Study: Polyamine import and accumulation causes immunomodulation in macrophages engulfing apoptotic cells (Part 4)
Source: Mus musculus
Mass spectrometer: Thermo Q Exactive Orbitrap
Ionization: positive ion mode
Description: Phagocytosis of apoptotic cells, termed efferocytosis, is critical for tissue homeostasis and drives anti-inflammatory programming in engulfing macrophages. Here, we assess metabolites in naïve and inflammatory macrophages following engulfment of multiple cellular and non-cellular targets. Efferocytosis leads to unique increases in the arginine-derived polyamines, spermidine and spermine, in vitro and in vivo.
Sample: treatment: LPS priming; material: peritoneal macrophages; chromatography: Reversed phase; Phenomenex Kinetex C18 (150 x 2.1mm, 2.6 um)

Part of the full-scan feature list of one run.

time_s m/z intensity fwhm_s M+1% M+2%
1 76.040 5.8e6 1 - -
1 83.061 2.1e7 5 - -
3 98.512 9.5e6 3 - -
4 98.512 9.4e6 2 - -
5 102.034 1.1e7 15 - -
5 90.526 7.0e6 2 - -
7 83.061 1.9e7 1 - -
9 83.061 2.1e7 6 - -
9 110.020 1.2e7 3 0 -
9 98.512 9.8e6 6 - -
9 90.526 7.3e6 2 - -
9 76.040 6.1e6 2 - -
9 74.097 5.2e6 3 - -
11 76.040 5.4e6 1 - -
12 90.526 6.4e6 1 - -
12 76.040 5.9e6 3 - -
13 74.097 5.1e6 3 - -
14 90.526 7.1e6 1 - -
14 74.097 4.6e6 1 - -
15 74.097 5.3e6 2 - -
17 110.020 1.1e7 10 - -
17 98.512 9.9e6 13 - -
17 90.526 8.6e6 6 - -
17 113.964 6.6e6 6 - -
17 76.040 6.3e6 9 - -
17 74.097 5.3e6 3 - -
18 83.061 2.0e7 1 - -
19 102.034 1.2e7 5 - -
20 74.097 5.8e6 1 - -
21 90.526 8.6e6 5 - -
21 74.097 5.6e6 3 - -
22 83.061 2.0e7 4 - -
23 110.020 9.8e6 3 - -
23 74.097 5.5e6 1 - -
25 113.964 6.7e6 12 - -
26 83.061 1.7e7 1 - -
27 76.040 5.7e6 2 - -
29 74.097 5.9e6 11 - -
29 76.040 5.6e6 1 - -
30 90.526 7.7e6 3 - -
32 102.034 1.1e7 7 - -
33 159.969 2.9e6 24 - -
35 110.020 2.3e7 3 - -
35 98.512 2.1e7 3 - -
35 83.061 2.1e7 9 - -
35 182.985 2.0e7 3 4 -
35 99.532 1.7e7 1 - -
35 113.964 1.6e7 2 2 1
35 141.958 8.5e6 3 2 -
35 79.019 6.9e6 1 - -
35 159.969 5.6e6 2 - -
35 70.013 3.0e6 1 - -
35 89.507 2.0e6 2 - -
35 110.522 1.7e6 3 - -
35 139.018 8.6e6 3 4 -
35 82.538 8.3e6 1 - -
35 81.521 7.9e6 2 - -
35 177.007 1.5e6 3 - -
35 83.061 1.9e7 2 - -
35 94.046 1.3e7 2 - -
35 151.035 8.2e6 2 3 12
35 123.040 6.7e6 2 3 12
35 128.019 2.3e6 2 10 11
35 229.098 2.3e6 2 29 -
35 95.044 1.9e6 2 - -
35 107.031 1.7e6 2 - -
36 102.034 6.4e7 3 0 2
36 90.526 5.2e7 3 - -
36 167.013 3.0e7 3 - -
36 125.986 2.4e7 3 3 1
36 97.992 8.1e6 3 2 -
36 102.536 5.3e6 3 - -
36 91.028 3.5e6 3 - -
36 70.013 3.5e6 2 - -
36 122.547 3.1e6 4 - -
36 90.976 1.8e6 1 - -
36 143.997 1.4e7 3 2 -
36 112.087 1.1e7 3 4 -
36 79.019 8.5e6 2 - -
36 88.024 4.2e6 4 - -
36 116.002 2.8e6 3 - -
36 255.943 1.9e6 3 - -
36 350.891 1.5e6 1 - -
36 99.532 2.2e7 2 - -
36 288.921 1.3e7 2 5 2
36 220.934 1.2e7 2 3 -
36 146.165 4.6e6 2 7 -
36 193.973 3.8e6 2 - -
36 152.947 3.0e6 1 - -
36 170.957 1.5e6 2 - -
37 111.039 2.1e7 2 - -
37 356.908 6.0e6 2 6 -
37 424.896 5.4e6 2 7 -
37 492.883 3.9e6 2 8 -
37 560.870 3.4e6 1 - -
37 628.858 2.6e6 1 - -
37 696.845 2.3e6 1 - -
37 111.541 1.9e6 2 - -
37 764.832 1.8e6 1 - -
37 185.115 5.2e6 3 8 -
37 736.855 5.1e6 1 - -
37 974.812 2.8e6 1 - -
37 872.831 2.6e6 1 - -
37 90.977 1.9e8 2 1 -
37 362.925 5.5e7 2 6 2
37 430.913 4.9e7 2 7 3
37 294.938 4.1e7 2 5 2
37 498.900 3.0e7 2 8 3
37 566.887 2.6e7 2 9 3
37 634.874 2.1e7 2 10 -
37 702.862 2.0e7 2 11 3
37 770.849 1.4e7 2 14 4
37 105.043 1.0e7 3 4 -
37 838.837 9.4e6 2 15 -
37 378.899 7.2e6 2 6 -
37 906.824 6.5e6 2 14 -
37 668.868 6.4e6 1 10 -
37 446.887 5.4e6 2 - -
37 600.881 4.5e6 2 - -
37 804.843 3.7e6 1 - -
37 514.874 3.2e6 2 - -
37 582.861 2.6e6 1 - -
37 676.855 2.2e6 1 - -
37 710.848 2.2e6 1 - -
37 650.848 2.2e6 1 - -
37 642.861 2.1e6 1 - -
37 744.843 2.0e6 1 - -
37 940.818 2.0e6 1 - -
37 718.836 1.9e6 1 - -
37 778.836 1.8e6 1 - -
37 786.823 1.7e6 1 - -
37 812.830 1.5e6 1 - -
38 226.951 2.7e8 2 3 1
38 158.964 8.6e7 2 - -
38 242.925 2.5e7 2 4 7
38 310.912 5.6e6 2 - -
38 106.951 5.5e6 2 - -
38 174.938 3.5e6 2 - -
38 760.820 3.5e6 1 - -
38 132.003 3.2e6 2 - -
38 368.891 2.4e6 2 - -
38 436.879 2.3e6 1 - -
38 697.848 2.3e6 1 33 -
38 629.860 2.1e6 1 37 -
38 504.866 2.1e6 1 - -
38 765.835 2.0e6 1 - -
38 322.886 1.8e6 1 - -
38 731.841 1.8e6 1 - -
38 254.899 1.5e6 1 - -
38 80.948 3.0e7 1 - -
38 352.897 2.0e7 2 - -
38 420.884 1.7e7 1 - -
38 488.871 1.0e7 1 - -
38 556.859 7.8e6 1 - -
38 624.846 6.0e6 1 - -
38 354.894 5.8e6 1 - -
38 422.881 5.0e6 1 - -
38 232.917 4.4e6 2 - -
38 692.833 4.1e6 1 - -
38 300.904 3.8e6 2 - -
38 490.868 3.4e6 1 - -
38 558.855 2.5e6 1 - -
38 626.843 1.8e6 1 - -
38 504.845 1.8e6 1 - -
38 216.922 1.0e8 1 2 32
38 82.946 2.0e7 1 - -
38 232.896 1.5e7 1 - -
38 284.909 1.4e7 1 - -
38 342.868 1.1e7 1 - -
38 148.935 1.1e7 2 - -
38 274.881 1.1e7 1 - -
38 410.855 1.0e7 1 - -
38 344.865 7.0e6 1 - -
38 276.878 6.7e6 1 - -
38 412.852 6.5e6 1 - -
38 234.893 5.4e6 1 - -
38 286.906 4.1e6 1 - -
38 150.932 3.6e6 2 - -
38 368.871 2.9e6 1 - -
38 290.875 2.0e6 1 - -
39 80.948 7.0e7 3 - -
39 206.894 2.1e7 1 - -
39 208.891 1.5e7 1 - -
39 96.922 8.7e6 2 - -
39 264.852 6.6e6 1 - -
39 266.849 6.3e6 1 - -
39 261.087 6.3e6 2 - -
39 222.867 3.9e6 1 - -
39 280.091 3.5e6 1 - -
39 324.807 3.0e6 1 - -
39 224.865 2.8e6 1 - -
39 283.069 2.8e6 1 - -
39 98.919 2.5e6 2 - -
39 322.810 2.4e6 1 - -
39 210.888 2.4e6 1 - -
39 268.846 2.1e6 1 - -
39 113.108 1.8e6 1 - -
39 326.804 1.5e6 1 - -
39 203.052 1.5e8 2 7 1
39 219.026 1.3e7 1 - -
39 138.906 1.1e7 4 - -
39 225.034 9.6e6 1 - -
39 83.061 9.2e6 1 - -
39 140.903 7.5e6 4 - -
39 239.105 5.8e6 1 9 -
39 271.039 4.4e6 1 - -
39 244.079 4.1e6 2 - -
39 328.998 2.7e6 1 - -
39 382.766 2.6e6 1 - -
39 186.912 2.0e6 3 - -
39 384.763 1.6e6 1 - -
39 380.769 1.5e6 1 - -
39 256.820 1.1e7 3 - -
39 196.865 8.7e6 4 - -
39 198.862 8.6e6 4 - -
39 254.823 8.4e6 3 - -
39 383.115 8.2e6 1 - -
39 318.969 7.7e6 1 7 70
39 261.011 6.6e6 1 6 28
39 258.817 4.8e6 3 - -
39 376.927 4.3e6 1 - -
39 378.924 3.8e6 1 - -
39 314.778 3.3e6 4 - -
39 297.158 2.9e6 1 - -
39 380.969 2.8e6 3 - -
39 372.737 2.7e6 3 - -
39 200.859 2.5e6 3 - -
39 494.841 2.5e6 1 - -
39 312.781 2.3e6 4 - -
39 374.734 2.0e6 3 - -
39 316.776 1.9e6 4 - -
39 272.794 1.8e6 3 - -
40 82.946 1.6e7 4 - -
40 132.077 1.6e7 1 4 -
40 323.011 7.5e6 5 6 -
40 118.086 3.9e6 2 5 -
40 74.061 7.1e7 1 4 -
40 116.071 2.4e6 2 - -
40 83.061 3.9e7 3 - -
41 118.123 6.5e6 1 - -
41 204.123 6.3e6 1 - -
41 194.117 6.2e6 1 10 -
41 258.865 4.7e6 4 - -
41 282.844 3.1e6 4 - -
41 260.862 3.0e6 4 - -
41 224.885 2.9e6 4 - -
41 139.050 2.8e6 1 - -
41 338.805 2.1e6 4 - -
41 192.138 2.1e6 1 - -
41 340.802 2.0e6 4 - -
41 224.128 2.0e6 1 - -
41 173.078 1.8e6 2 - -
41 316.823 1.8e6 4 - -
41 318.820 1.7e6 4 - -
41 121.040 1.6e6 1 - -
41 178.122 1.6e6 1 - -
41 164.930 4.5e7 5 - -
41 222.888 9.9e6 4 - -
41 280.847 4.9e6 4 - -
41 180.904 4.6e6 4 - -
41 200.906 2.3e6 4 - -
41 217.104 1.7e6 3 9 -
42 98.985 8.2e7 1 - -
42 142.948 5.7e7 5 - -
42 320.865 4.5e6 4 - -
42 342.847 3.1e6 3 - -
42 158.922 2.7e6 5 - -
42 322.862 1.5e6 4 - -
42 140.011 1.8e7 3 - -
42 262.906 1.5e7 4 - -
42 76.040 6.7e6 5 - -
42 382.865 3.6e6 4 - -
42 284.888 2.7e6 4 - -
42 183.974 1.5e6 4 - -
43 83.061 4.3e7 7 - -
43 98.985 8.1e7 4 0 -
43 240.924 4.2e6 5 - -
44 74.061 2.4e7 6 - -
44 131.010 2.6e6 5 - -
44 76.040 6.5e6 1 - -
45 84.056 1.7e6 66 - -
45 123.055 4.0e6 7 6 -
46 113.071 1.8e6 52 - -
46 114.092 2.4e6 38 - -
46 110.020 2.3e6 4 - -
47 74.097 5.6e6 3 - -
47 170.096 3.7e6 25 11 -
48 76.040 6.4e6 4 - -
49 88.076 1.6e6 12 - -
49 218.984 1.9e6 9 4 -
52 74.097 6.9e6 4 - -
52 74.097 7.7e6 2 - -
52 102.034 6.3e6 7 - -
52 172.977 2.3e6 12 - -
53 90.526 4.6e6 6 - -
54 74.097 6.9e6 2 - -
56 172.956 2.6e6 19 4 29
56 182.985 4.4e6 21 - -
56 154.990 4.2e6 16 - -
56 141.959 1.7e6 18 - -
59 74.097 7.0e6 1 - -
59 90.526 6.2e6 8 - -
60 110.020 6.2e6 17 - -
60 98.513 5.4e6 21 - -
60 113.964 3.8e6 20 2 -
60 163.133 2.3e6 27 - -
61 102.034 8.9e6 8 - -
61 74.097 7.5e6 5 - -
61 132.102 1.7e6 10 - -
62 83.061 2.0e7 2 - -
62 76.040 6.4e6 8 - -
62 84.045 1.7e6 66 - -
64 74.097 7.1e6 1 - -
64 76.040 6.5e6 2 - -
64 158.961 1.9e6 48 - -
65 74.097 6.9e6 2 - -
65 102.034 9.3e6 2 - -
67 74.097 7.3e6 2 - -
67 76.040 6.2e6 2 - -
67 102.034 8.8e6 2 - -
68 74.097 7.7e6 2 - -
68 90.526 6.2e6 2 - -
69 76.040 6.6e6 3 - -
69 167.013 4.9e6 22 5 -
69 74.097 7.5e6 4 - -
71 154.990 2.2e6 1 - -
71 102.034 1.1e7 6 - -
71 90.526 7.0e6 5 - -
71 167.013 5.3e6 17 - -
71 125.986 3.5e6 49 - -
71 163.133 2.2e6 23 - -
72 74.097 7.4e6 8 - -
72 83.061 2.4e7 4 - -
73 90.527 5.2e6 3 - -
75 76.040 6.3e6 6 - -
75 170.096 3.2e6 4 - -
75 83.061 2.1e7 4 - -
78 170.096 3.0e6 3 - -
79 90.526 6.4e6 6 - -
79 170.096 3.2e6 2 - -
81 293.097 1.8e7 26 10 2
81 346.009 9.2e6 24 11 -
81 102.034 9.1e6 11 0 -
81 315.079 4.2e6 15 10 2
81 90.526 7.2e6 4 - -
81 114.092 1.8e6 8 - -
81 99.532 5.1e6 43 - -
81 111.039 3.3e6 40 - -
81 170.096 3.3e6 4 - -
82 74.097 7.2e6 4 - -
83 76.040 5.7e6 1 - -
85 170.096 3.2e6 1 - -
86 83.061 2.4e7 5 - -
86 74.097 6.9e6 4 - -
86 154.990 2.6e6 17 - -
86 143.997 2.1e6 50 - -
88 170.096 3.2e6 4 - -
89 167.013 4.4e6 6 - -
89 154.990 2.3e6 2 - -
89 83.061 2.5e7 9 - -
89 114.092 1.9e6 15 - -
89 76.040 6.3e6 7 - -
90 83.061 2.1e7 1 - -
92 90.526 6.2e6 3 - -
92 170.096 3.3e6 3 - -
92 154.990 2.1e6 5 - -
92 102.034 9.3e6 25 - -
92 74.097 6.5e6 2 - -
94 170.096 3.0e6 2 - -
94 113.071 1.7e6 25 - -
94 167.013 4.0e6 2 - -
100 170.096 3.2e6 7 - -
100 74.097 1.0e7 2 - -
100 194.117 5.1e6 2 - -
102 99.513 1.8e6 9 - -
102 178.122 1.8e6 1 10 -
102 115.964 1.6e6 8 - -
102 111.021 9.5e6 4 - -
102 74.097 7.3e6 1 - -
102 128.143 1.6e6 2 7 -
103 83.061 3.9e7 5 - -
103 156.990 3.3e6 3 - -
103 239.148 2.9e6 1 - -
103 192.138 2.1e6 1 11 -
103 284.206 1.7e6 1 - -
103 170.096 2.7e6 13 - -
103 300.201 2.4e6 1 11 -
104 344.227 2.1e6 2 - -
104 100.076 2.1e6 3 5 -
104 178.134 3.2e6 2 8 -
104 139.018 2.0e6 51 - -
104 114.092 3.1e6 3 - -
106 111.021 1.9e7 4 - -
106 130.159 7.4e6 2 7 -
106 170.117 3.8e6 2 9 -
106 188.128 2.3e6 2 9 -
106 83.061 1.0e8 3 - -
108 72.082 3.5e6 10 3 -
108 122.547 2.1e6 10 - -
108 111.020 2.6e7 8 0 6
